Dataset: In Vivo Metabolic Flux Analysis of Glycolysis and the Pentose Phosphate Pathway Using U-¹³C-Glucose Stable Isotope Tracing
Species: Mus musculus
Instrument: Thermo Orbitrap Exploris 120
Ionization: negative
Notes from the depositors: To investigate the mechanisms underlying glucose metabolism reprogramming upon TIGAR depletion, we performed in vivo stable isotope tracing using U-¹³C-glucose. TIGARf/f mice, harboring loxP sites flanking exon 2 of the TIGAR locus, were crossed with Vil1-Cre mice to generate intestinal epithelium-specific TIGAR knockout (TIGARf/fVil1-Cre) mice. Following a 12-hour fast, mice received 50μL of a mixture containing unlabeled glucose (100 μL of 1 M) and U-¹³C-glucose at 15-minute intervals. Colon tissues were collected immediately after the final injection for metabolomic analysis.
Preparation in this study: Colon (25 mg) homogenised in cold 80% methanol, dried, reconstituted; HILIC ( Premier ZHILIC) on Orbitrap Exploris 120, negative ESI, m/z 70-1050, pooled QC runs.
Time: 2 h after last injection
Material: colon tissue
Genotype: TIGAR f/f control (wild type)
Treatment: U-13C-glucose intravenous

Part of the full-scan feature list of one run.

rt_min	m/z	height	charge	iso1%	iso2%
4.03	135.895	1.0e6	-	-	-
4.03	537.007	6.7e5	1	11	25
4.03	132.900	6.1e5	-	-	-
4.03	99.926	6.0e5	-	-	-
4.03	100.934	4.2e5	-	-	-
4.03	365.961	3.6e5	-	-	-
4.03	137.892	3.1e5	-	-	-
4.03	234.872	2.7e5	-	-	-
4.03	154.944	1.1e6	-	-	-
4.03	115.004	8.6e5	1	8	-
4.03	206.922	6.1e5	-	-	-
4.03	245.940	4.6e5	-	-	-
4.03	227.929	4.1e5	-	-	-
4.03	273.942	3.7e5	-	-	-
4.03	225.921	2.8e5	-	-	-
4.03	331.013	2.7e5	-	-	-
4.03	198.934	2.6e5	-	-	-
4.03	805.998	2.6e5	1	57	45
4.04	624.066	1.9e6	1	12	19
4.04	874.095	1.7e6	1	34	41
4.04	141.960	7.5e5	-	-	-
4.04	999.109	6.9e5	1	28	35
4.04	216.854	6.8e5	-	-	-
4.04	431.951	5.0e5	-	-	-
4.04	203.928	2.9e5	-	-	-
4.04	207.918	2.7e5	-	-	-
4.04	239.948	2.7e5	-	-	-
4.04	224.933	2.6e5	-	-	-
4.04	429.956	1.2e6	-	-	-
4.04	119.976	9.9e5	-	-	-
4.04	80.965	3.7e5	-	-	-
4.04	203.082	3.4e5	-	-	-
4.04	554.971	2.9e5	-	-	-
4.04	162.893	2.6e5	-	-	-
4.05	125.004	1.1e6	-	-	-
4.05	121.992	4.2e5	-	-	-
4.05	556.967	3.1e5	-	-	-
4.05	187.912	2.6e5	-	-	-
4.05	112.052	1.2e6	-	-	-
4.05	880.150	6.4e5	1	28	30
